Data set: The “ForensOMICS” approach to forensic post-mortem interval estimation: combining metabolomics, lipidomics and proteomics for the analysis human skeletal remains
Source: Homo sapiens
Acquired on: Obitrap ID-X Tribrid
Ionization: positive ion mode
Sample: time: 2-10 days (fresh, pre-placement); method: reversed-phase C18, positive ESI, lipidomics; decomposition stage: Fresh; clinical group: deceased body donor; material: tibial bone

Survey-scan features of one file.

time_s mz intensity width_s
545 996.7865 9.7e5 47
545 987.7693 6.1e5 41
545 1004.8139 1.2e6 14
545 914.7648 1.0e6 16
545 1036.7740 9.5e5 16
545 1081.8039 6.5e5 8
545 834.7180 5.6e5 10
545 688.5892 4.3e5 5
545 881.7258 4.0e5 4
545 591.4979 3.7e5 5
545 684.5641 3.6e5 6
546 968.8095 2.4e6 20
546 838.7086 1.4e6 11
546 982.7943 1.1e6 16
546 750.6265 1.0e6 10
546 867.7118 8.3e5 6
546 907.7007 8.1e5 12
546 864.7289 7.3e5 15
546 936.7918 7.3e5 7
546 1169.8560 6.7e5 13
546 1140.8216 6.3e5 11
546 888.1133 5.7e5 9
546 726.6273 5.3e5 8
546 885.7199 4.8e5 12
546 881.6853 4.2e5 20
546 602.4446 4.1e5 11
546 551.5051 3.9e5 3
546 497.4260 3.8e5 9
546 845.6501 3.7e5 2
547 898.7710 2.4e6 7
547 578.5241 2.2e6 6
547 762.6267 9.0e5 11
547 954.7527 7.2e5 9
547 586.5423 6.6e5 5
547 814.6227 6.2e5 2
547 690.6037 4.4e5 6
547 1018.8260 4.3e5 10
547 883.7435 3.9e5 16
547 1186.0186 3.8e5 3
547 927.8022 7.3e5 6
547 685.5009 4.1e5 5
548 770.6523 3.0e6 6
548 879.6137 1.1e6 9
548 908.7095 5.0e5 12
548 683.0012 5.0e5 9
548 887.6116 4.4e5 19
549 739.6298 1.9e6 10
549 816.6750 1.8e6 6
549 595.5315 1.0e6 4
549 821.5719 8.6e5 15
549 963.8120 7.6e5 11
549 758.6425 5.6e5 4
550 797.6703 2.0e6 12
550 901.6268 8.2e5 8
550 793.0668 5.7e5 7
550 832.6355 5.3e5 14
550 937.7940 5.3e5 10
550 646.5789 5.2e5 5
550 923.6390 5.2e5 14
550 954.8267 5.1e5 6
550 865.5977 4.9e5 25
550 761.5897 4.6e5 6
550 733.5536 3.9e5 9
550 532.3862 3.8e5 9
550 819.6336 5.6e5 5
551 1080.8003 1.1e6 11
551 783.6908 8.3e5 5
551 923.6939 7.0e5 7
551 1184.8479 6.5e5 20
551 759.6128 6.1e5 11
551 526.3964 6.0e5 22
551 844.0871 5.8e5 7
551 705.5005 5.1e5 6
551 596.5348 5.0e5 4
551 945.6528 4.6e5 8
551 658.4771 4.6e5 21
551 861.6713 4.1e5 6
551 876.6629 3.8e5 25
551 673.4959 3.8e5 7
551 842.7057 2.7e6 5
551 787.6075 2.4e6 5
551 813.6227 2.3e6 4
551 813.5747 2.2e6 13
551 621.5470 1.9e6 6
551 812.6898 1.6e6 5
551 988.8208 1.6e6 10
551 835.5879 1.4e6 8
551 962.8099 9.9e5 12
551 800.0611 9.8e5 13
551 854.7075 9.6e5 15
551 496.3863 9.5e5 28
551 1124.8264 9.5e5 16
551 756.5363 9.3e5 5
551 540.4122 8.9e5 13
551 902.1291 7.8e5 5
551 584.4384 7.7e5 17
551 880.6175 6.8e5 12
551 866.0999 6.0e5 15
551 728.5918 5.9e5 8
551 785.6283 5.4e5 11
